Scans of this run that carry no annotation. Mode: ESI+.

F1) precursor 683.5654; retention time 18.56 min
172.1177 23
198.0714 29
210.0270 23
256.1838 22
280.2229 45
294.1827 62
354.3638 39
607.5438 34
625.4086 100
633.4116 58

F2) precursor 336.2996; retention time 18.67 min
170.0861 10
177.1068 14
182.0242 9
226.1269 10
289.8183 7
291.3180 22
294.1830 12
301.2298 8
318.3309 100
319.2172 73

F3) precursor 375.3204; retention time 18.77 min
125.0464 19
135.0026 12
142.0660 31
155.0273 37
171.0600 19
172.0670 92
173.0945 16
188.0604 100
216.1428 37
217.1252 29

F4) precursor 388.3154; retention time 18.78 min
267.2058 7
274.2941 7
283.2748 6
314.2819 9
325.2585 15
332.8516 7
343.2010 84
356.3478 8
370.0879 27
371.2638 100

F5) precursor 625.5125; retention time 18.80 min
104.1062 3
124.9995 4
128.9533 11
184.0729 100
185.0767 15
224.8272 2
258.7578 2
341.3010 5
381.4311 2
618.0543 2

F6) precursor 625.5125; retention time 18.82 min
183.9821 73
184.9821 11
296.1996 10
422.3148 11
440.4579 39
484.3585 56
507.5781 10
582.0454 10
607.5229 100
608.4504 19

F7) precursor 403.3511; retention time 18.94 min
98.0184 5
117.0698 10
187.1497 4
206.1911 4
260.1831 4
268.3019 8
276.2771 4
283.2622 29
284.2658 100
393.8299 4

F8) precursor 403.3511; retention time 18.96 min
145.1834 23
197.0356 15
219.1064 16
271.2086 22
283.2398 100
284.2917 98
291.3553 55
346.3030 32
385.1766 67
386.2479 30

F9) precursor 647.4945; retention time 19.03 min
194.0210 7
233.0662 9
250.1447 10
280.1375 10
318.2304 12
320.2382 17
350.1733 34
547.3629 6
629.4758 9
647.5007 100

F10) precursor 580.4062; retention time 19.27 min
183.9621 21
340.1129 3
364.3406 5
439.3053 40
498.3245 5
519.3193 3
520.3199 3
522.3467 100
523.0187 6
562.3513 12

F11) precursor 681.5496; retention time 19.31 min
280.3069 7
292.2182 28
294.1755 6
310.2543 6
540.3536 8
605.3405 5
622.9868 8
623.5943 100
663.4211 24
672.6440 10

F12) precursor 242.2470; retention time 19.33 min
115.9977 16
140.1010 15
169.0885 55
171.0494 44
175.0988 28
208.1774 20
214.0723 16
224.1721 100
225.2800 63

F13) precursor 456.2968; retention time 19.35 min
271.0939 9
313.2241 6
314.2925 7
315.2662 11
393.3704 7
395.1405 3
411.3734 27
436.3782 2
438.2350 100
439.2966 4

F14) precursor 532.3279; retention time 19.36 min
95.0856 2
121.1010 2
375.1711 24
389.3046 21
390.3077 18
391.3107 100
431.2337 37
487.2962 19

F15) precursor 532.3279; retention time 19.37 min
375.1917 2
389.2968 18
390.3435 16
391.2932 100
431.2649 20
487.3512 84
514.3912 13

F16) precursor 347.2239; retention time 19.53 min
142.1389 3
144.1911 2
170.0408 12
204.0478 2
206.0330 34
208.1486 3
264.1176 46
330.1731 100

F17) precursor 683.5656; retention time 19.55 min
198.1944 23
210.1898 15
280.2529 25
294.2679 53
354.3254 17
386.3392 16
607.5079 32
624.2445 24
625.5794 100
665.4554 21

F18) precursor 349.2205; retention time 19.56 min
144.0654 3
170.0036 11
206.0276 5
206.9820 6
208.0201 32
264.1208 3
265.1219 10
266.1104 38
331.1671 28
332.1097 100

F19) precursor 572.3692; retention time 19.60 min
183.9891 18
467.3035 5
485.3072 5
509.2766 2
512.2371 2
527.3715 3
536.4948 2
554.3500 100
555.3788 15

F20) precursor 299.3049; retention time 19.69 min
97.1018 19
97.9639 15
211.7976 14
246.2289 18
254.2561 100
264.2422 20
281.2570 14
282.2528 37

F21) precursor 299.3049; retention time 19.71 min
161.1297 11
171.1028 10
193.9850 12
199.1133 28
239.2190 11
253.1442 37
257.3155 21
267.2165 12
281.2072 58
282.2713 100

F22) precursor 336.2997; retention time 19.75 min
208.0272 12
226.1999 23
262.1742 13
276.1974 16
280.2379 10
291.3366 15
301.2978 42
304.3228 9
318.2240 35
319.3077 100

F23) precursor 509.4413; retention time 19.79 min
230.1123 100
338.3652 6
411.2537 6
421.2513 25
422.2577 85
433.4491 18
451.3611 8
453.2458 44
464.4077 7
491.2662 26

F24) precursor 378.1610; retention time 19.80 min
125.0151 8
149.0132 2
172.1119 47
179.0620 10
206.0730 15
207.0568 4
291.1377 2
334.1800 4
360.2286 1
378.1616 100

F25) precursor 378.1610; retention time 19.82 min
150.0634 11
172.0580 77
188.1790 9
206.0619 100
221.2446 7
323.3759 7
334.2305 33
359.2325 36
360.1725 46
361.3313 19

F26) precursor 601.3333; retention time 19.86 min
313.3250 50
345.3204 50
393.3985 48
485.5025 42
537.4464 100
565.3983 79
573.7185 43
582.7148 63
583.4673 87
584.2693 50

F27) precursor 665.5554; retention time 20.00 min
164.9203 57
180.0995 14
184.0729 100
185.0764 22
194.1146 37
223.1173 9
313.1201 16
415.1131 8
480.3348 15
524.2651 7

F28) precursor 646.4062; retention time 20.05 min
184.0539 100
341.2264 3
463.2476 3
465.5620 7
496.3569 5
587.2172 9
590.8564 4
602.3192 3
627.8583 3
628.6885 10

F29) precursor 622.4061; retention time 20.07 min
184.0793 47
237.1149 3
349.3654 6
380.1043 4
425.2769 5
478.4803 3
496.3919 100
498.3970 4
524.3231 4
604.4495 18

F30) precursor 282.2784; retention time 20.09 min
128.0411 8
142.1014 9
151.0582 11
181.1930 7
204.2075 7
223.1065 7
247.2513 60
248.3029 14
264.7415 27
282.2768 100

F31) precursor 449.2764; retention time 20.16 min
278.9827 7
307.1899 7
313.2633 6
367.3944 9
391.3690 11
393.1304 100
394.1401 16
404.3077 15
431.3646 39
432.3770 17

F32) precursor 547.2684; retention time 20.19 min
164.8459 4
220.9296 12
339.3012 5
340.3632 3
489.7489 6
491.1584 100
502.4521 4
528.5589 8
529.5085 11
530.3929 13

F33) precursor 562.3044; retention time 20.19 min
421.3084 5
433.1061 60
477.3257 8
481.3292 6
499.3625 5
504.3613 22
506.2025 100
517.3301 9
543.6175 9
544.5195 22

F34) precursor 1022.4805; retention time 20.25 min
652.6272 40
655.4501 24
902.4683 27
935.4152 39
937.5172 48
961.5297 30
962.6953 40
963.6010 26
990.9941 44
1004.4728 100

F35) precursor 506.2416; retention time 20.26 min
147.0567 100
166.1069 23
198.9338 31
221.0950 81
282.0672 38
339.3594 53
446.3608 62
488.3431 44

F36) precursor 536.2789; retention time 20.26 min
149.0446 10
281.0506 13
299.0609 20
377.0918 8
378.0943 23
379.0961 35
415.0359 7
433.1521 7
434.1566 45
435.1589 100

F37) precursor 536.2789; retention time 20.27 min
281.0268 4
433.1967 8
434.1651 44
435.1472 100
479.2035 4
480.1722 10
490.1886 3
491.2560 10
503.0578 6
519.1479 13

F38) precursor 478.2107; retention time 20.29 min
95.0853 10
136.9995 23
155.0100 28
184.0732 26
195.0054 17
212.0298 9
222.9755 14
377.0801 10
419.2555 16
433.1520 100

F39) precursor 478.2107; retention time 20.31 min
341.3918 6
342.3318 4
419.3202 4
433.1218 100
433.7227 5
460.4812 4

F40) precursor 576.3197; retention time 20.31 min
119.0853 100
133.0645 14
135.0802 3
263.1272 15
514.2380 4

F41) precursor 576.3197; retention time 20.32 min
397.1985 8
411.2707 4
433.1753 4
435.4013 4
514.4205 8
515.3523 11
531.2477 100
557.5226 5
558.6271 9
559.4839 5

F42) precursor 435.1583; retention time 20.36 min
244.9451 6
246.9553 9
281.1551 15
320.9787 7
322.0158 14
322.9706 33
337.1173 6
377.0995 6
378.0851 32
379.0611 100

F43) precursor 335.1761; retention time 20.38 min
193.0636 7
213.1252 5
215.1931 11
223.0648 19
243.2404 60
271.2849 67
277.1399 16
279.1881 100
281.1448 12
317.0042 10

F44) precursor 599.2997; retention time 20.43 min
183.9867 31
221.0421 30
313.2108 47
414.3299 35
461.2685 32
475.4483 100
501.3991 64
539.3299 53
571.8157 32
580.3468 34

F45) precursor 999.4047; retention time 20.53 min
455.1578 20
511.1612 100
511.9668 2
887.1628 2
940.5558 2
941.9847 2
943.3701 20
980.7435 5
981.6599 3

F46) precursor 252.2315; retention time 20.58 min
153.9243 14
163.0367 22
177.1876 61
195.1799 50
210.1269 46
218.9140 12
234.2278 100

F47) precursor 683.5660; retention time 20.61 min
172.1436 20
195.0420 14
294.2415 74
316.2083 26
354.3479 20
386.4059 13
596.4216 22
624.5931 16
625.5109 100
683.5654 35

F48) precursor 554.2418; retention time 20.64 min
215.1417 2
223.0511 8
271.2049 3
279.1141 5
321.0280 8
335.1767 3
397.0602 3
453.1217 11
474.3575 4
509.1848 100

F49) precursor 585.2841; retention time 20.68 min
339.3876 17
444.3036 14
522.4166 30
526.3906 14
539.4990 13
540.3116 100
566.4770 21
567.4291 52
568.4272 38
576.8366 23

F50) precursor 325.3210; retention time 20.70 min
235.2655 17
253.1620 61
267.0722 11
271.1882 12
279.2857 9
280.3321 24
281.3115 13
289.2845 20
307.2122 100
308.2511 16

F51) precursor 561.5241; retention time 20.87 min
246.2459 8
263.2607 9
264.2833 12
265.2342 7
280.2044 52
281.2246 100
282.1989 48
364.2935 11
365.2370 12
543.5686 6

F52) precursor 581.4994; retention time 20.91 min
184.0291 16
302.1036 10
313.2958 16
314.2426 28
365.2193 11
437.3509 9
440.3402 49
455.3521 16
521.2874 24
563.2996 100

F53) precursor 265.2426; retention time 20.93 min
110.0979 9
124.0689 12
125.0898 6
134.9391 6
151.1282 6
166.1070 7
176.1479 6
191.1750 18
245.1939 14
247.2697 100

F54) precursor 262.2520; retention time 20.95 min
95.0840 5
109.1034 9
123.1468 6
127.1310 5
137.0920 10
149.0900 14
163.2006 17
203.0815 5
219.1503 6
245.1920 100

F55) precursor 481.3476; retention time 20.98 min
266.8164 22
327.0924 20
341.3818 100
342.2139 23
348.1882 26
409.4699 48
421.3177 24
423.0749 19
463.2456 24
464.4850 33

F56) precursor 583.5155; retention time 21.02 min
141.8961 9
341.2726 13
441.3394 20
442.3027 100
443.2390 21
443.9175 11
473.1370 21
485.3633 9
523.3061 11
565.4345 51

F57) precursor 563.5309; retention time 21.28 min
282.1412 100
391.3471 42
421.2540 38
422.2884 66
475.2387 34
489.3661 35
503.3738 46
545.4577 96
546.4568 45
554.7006 35

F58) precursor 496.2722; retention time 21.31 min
232.1765 7
302.2827 27
312.2639 5
325.3803 5
378.1707 5
414.2277 11
451.4262 27
468.3031 9
478.4363 100
479.5111 13

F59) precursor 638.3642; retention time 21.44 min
184.0660 19
341.3562 27
372.1780 16
453.4371 24
471.4704 12
497.4693 40
537.3378 12
575.4521 13
580.3785 15
620.4081 100

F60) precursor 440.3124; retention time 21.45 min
266.2838 65
267.2872 36
268.2905 100
284.2943 21
285.2977 16
286.3007 42
364.2593 3
365.2638 3
366.2660 15
422.2924 34

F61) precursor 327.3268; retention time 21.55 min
95.0854 9
98.9841 92
164.9186 7
174.9921 29
233.0352 6
251.0010 5
255.1952 6
273.2023 8
282.2788 100
309.2192 8

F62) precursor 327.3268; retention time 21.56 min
123.1668 8
174.9943 11
250.9939 100
253.2618 15
255.1694 15
265.2889 11
282.2824 44
291.1247 14
309.2787 29
310.2846 15

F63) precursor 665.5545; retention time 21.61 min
184.0141 34
276.1886 22
282.9837 31
480.4680 28
589.4247 23
605.3165 27
607.5522 82
608.5212 22
622.6020 27
647.4421 100

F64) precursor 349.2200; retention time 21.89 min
144.1458 3
170.0512 9
177.0156 2
208.0522 31
209.0268 5
265.0914 7
266.0921 39
267.1223 5
332.1625 100
333.3823 3

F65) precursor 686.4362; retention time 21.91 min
184.0790 100
341.2187 8
420.2083 7
431.1970 14
545.3677 8
588.5068 11
601.3278 8
643.2902 10
668.4692 26
686.4371 64

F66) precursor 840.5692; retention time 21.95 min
208.0002 16
655.5950 84
699.5211 18
742.8159 16
753.5432 19
780.5405 10
781.5422 11
797.5562 18
822.5615 100
823.5352 10

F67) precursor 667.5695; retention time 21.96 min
95.0852 6
124.9953 7
184.0729 100
184.1671 6
185.0771 18
341.3029 15
342.3048 16
492.3576 7
526.3533 9
527.0413 6

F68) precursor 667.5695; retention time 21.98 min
296.0959 28
327.3640 18
401.0458 16
526.4813 40
607.3030 17
609.3864 35
624.4421 57
635.6671 17
649.4454 100
650.5415 31

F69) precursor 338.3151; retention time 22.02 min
222.1369 15
226.0585 15
240.2396 16
254.2685 9
267.2690 10
269.1451 11
278.0361 13
282.7511 17
320.2503 100
321.2793 22

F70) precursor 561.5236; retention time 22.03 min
265.1979 28
280.3101 64
281.2765 100
282.2816 70
341.3339 28
487.3665 38
491.0968 77
501.3318 46
543.4552 63
544.5052 59

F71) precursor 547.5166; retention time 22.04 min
110.0593 8
120.9658 10
146.9814 100
207.9970 39
341.3032 46
342.3074 43
443.2574 11
461.2632 72
487.2709 8
488.2813 67

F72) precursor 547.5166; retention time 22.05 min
268.2423 24
280.2616 67
341.3477 11
443.2631 20
461.3550 21
487.3868 33
488.3533 100
489.4656 13
529.4443 41
530.4346 43

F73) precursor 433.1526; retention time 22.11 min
210.8824 7
215.0984 7
244.8946 6
279.0197 18
318.9090 10
320.8805 100
322.8990 53
335.1048 16
377.0437 61
415.4038 9

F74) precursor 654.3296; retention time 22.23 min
313.1144 2
342.1484 2
369.1231 9
487.2958 3
542.3647 4
567.2624 4
598.3256 100
611.3558 2
633.8314 3
637.3631 80

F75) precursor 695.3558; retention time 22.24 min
341.3986 15
392.0410 23
511.3601 15
555.5005 62
598.3650 21
611.3835 30
637.3230 47
638.5672 38
678.3571 100
679.4425 45

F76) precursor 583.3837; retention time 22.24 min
147.1166 26
337.0231 50
338.0265 71
339.0277 65
393.0852 22
394.0887 54
395.0910 61
471.1226 45
526.1833 24
527.1854 100

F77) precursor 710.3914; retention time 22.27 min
290.2758 39
373.0994 36
527.2716 41
570.4509 39
650.4998 37
652.4259 44
668.4633 35
692.6006 39
693.3745 100
702.6317 38

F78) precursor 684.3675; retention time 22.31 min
337.0154 4
395.0923 3
413.0536 2
525.1594 7
526.1813 10
527.1850 14
582.2449 37
583.2478 100
638.3033 4
639.3107 54

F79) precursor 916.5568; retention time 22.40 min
184.0728 9
341.3065 3
393.0848 4
525.1790 26
581.2413 100
637.3038 27

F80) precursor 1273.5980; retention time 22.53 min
469.2379 5
525.2537 16
581.2359 39
637.3566 100
638.3757 4

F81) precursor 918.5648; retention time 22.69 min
184.0728 100
341.3047 19
526.1729 20
581.2397 30
582.2437 70
583.2501 58
637.2989 17
638.3058 15
639.3208 15
735.4842 14

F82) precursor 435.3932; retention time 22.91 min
154.0632 47
171.1292 100
322.8920 5
400.3598 3
417.4013 5
418.3329 81
418.9592 3

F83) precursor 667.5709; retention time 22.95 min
325.0572 44
365.0417 76
368.2560 50
382.2049 43
395.4494 65
402.1147 48
543.4471 89
569.4134 80
649.5732 100
650.7928 98

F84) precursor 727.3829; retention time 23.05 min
104.1066 8
184.0729 66
219.1735 14
313.1209 6
369.1815 35
543.3635 9
544.3679 14
557.2028 19
613.2672 82
669.3304 100

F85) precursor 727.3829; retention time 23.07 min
184.0657 10
461.2225 8
628.6375 39
667.5493 58
668.7241 49
669.5013 100
683.0449 19
683.7161 15
708.6179 29
709.6508 23

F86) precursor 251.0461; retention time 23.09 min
108.9484 12
111.0227 12
137.1826 14
147.0998 15
175.1791 33
191.2365 13
195.1078 8
215.0566 11
223.1132 9
233.2296 100

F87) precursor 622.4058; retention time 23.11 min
184.0524 100
335.2977 21
340.2242 40
386.3589 12
420.3233 13
509.5244 16
514.2607 18
559.3510 12
563.4836 13
586.5905 11

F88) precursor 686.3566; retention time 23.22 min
213.8735 17
393.1772 11
445.2947 11
482.4044 13
518.3424 9
545.3527 10
624.3564 10
627.4613 26
668.5477 100
669.4273 14

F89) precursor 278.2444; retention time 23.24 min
123.1017 24
149.1037 17
177.0581 43
179.1718 16
180.1817 14
222.2384 21
233.1990 13
243.1785 89
260.2415 11
261.2659 100

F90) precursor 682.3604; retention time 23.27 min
184.0728 7
393.0855 2
525.1791 17
581.2410 100
637.3030 48

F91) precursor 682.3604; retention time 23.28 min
305.2403 38
341.0053 95
342.2532 59
415.2476 28
543.5070 30
547.2701 35
550.4796 77
584.5510 41
663.5654 59
664.5709 100

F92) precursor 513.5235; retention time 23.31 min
256.2395 55
257.2655 100
258.2520 55

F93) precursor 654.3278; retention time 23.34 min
314.3231 73
342.2893 52
343.3268 43
368.3798 47
389.3015 39
472.5623 44
505.4740 38
556.4744 43
557.5726 100
595.5039 79

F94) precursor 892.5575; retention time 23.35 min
124.9998 5
184.0729 100
256.2626 19
257.2666 13
393.0874 7
525.1797 15
581.2408 20
636.2930 11
637.2961 14
709.4627 37

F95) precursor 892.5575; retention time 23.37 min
637.4539 7
707.6134 7
768.5339 6
769.5625 9
805.4561 7
833.4905 100
834.5638 6
849.5784 20
856.5933 6
874.6190 42

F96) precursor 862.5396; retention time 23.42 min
184.0570 17
688.5415 12
718.5374 100
726.5414 28
732.5781 47
775.5297 23
803.5256 8
826.6632 13
844.6993 89
862.5519 28

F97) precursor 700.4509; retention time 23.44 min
183.9906 100
184.9772 9
261.2372 8
559.6033 9
576.4488 7
613.4747 9
618.6104 7
657.3646 11
682.4324 30
683.4621 8

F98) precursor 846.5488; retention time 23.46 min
183.9519 22
478.4400 22
496.4716 14
672.5360 4
718.6240 3
759.4349 3
792.5355 12
810.5920 19
828.6543 90
846.5575 100

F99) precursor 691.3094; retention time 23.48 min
120.9659 1
124.9997 1
184.0729 22
185.0764 2
341.3030 1
478.3606 1
499.3376 1
500.3415 2
550.3760 2
691.3121 100

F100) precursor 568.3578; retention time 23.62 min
141.9280 7
341.2528 60
425.3626 4
426.3616 4
427.3239 21
464.2912 20
465.2832 2
482.2879 100
550.3305 11
568.3522 3

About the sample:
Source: Mus musculus
Instrument: LTQ Orbitrap Velos
Study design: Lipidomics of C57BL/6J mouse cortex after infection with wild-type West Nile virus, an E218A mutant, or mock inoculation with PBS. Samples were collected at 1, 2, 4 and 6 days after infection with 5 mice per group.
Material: brain cortex
Time: 1 days
Method: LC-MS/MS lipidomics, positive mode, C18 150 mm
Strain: C57BL/6J
Treatment: wild-type West Nile virus
Extract: MPLEx chloroform/methanol, lipid phase
Dataset: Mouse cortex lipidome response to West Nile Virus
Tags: omics, lipidomics, WNV
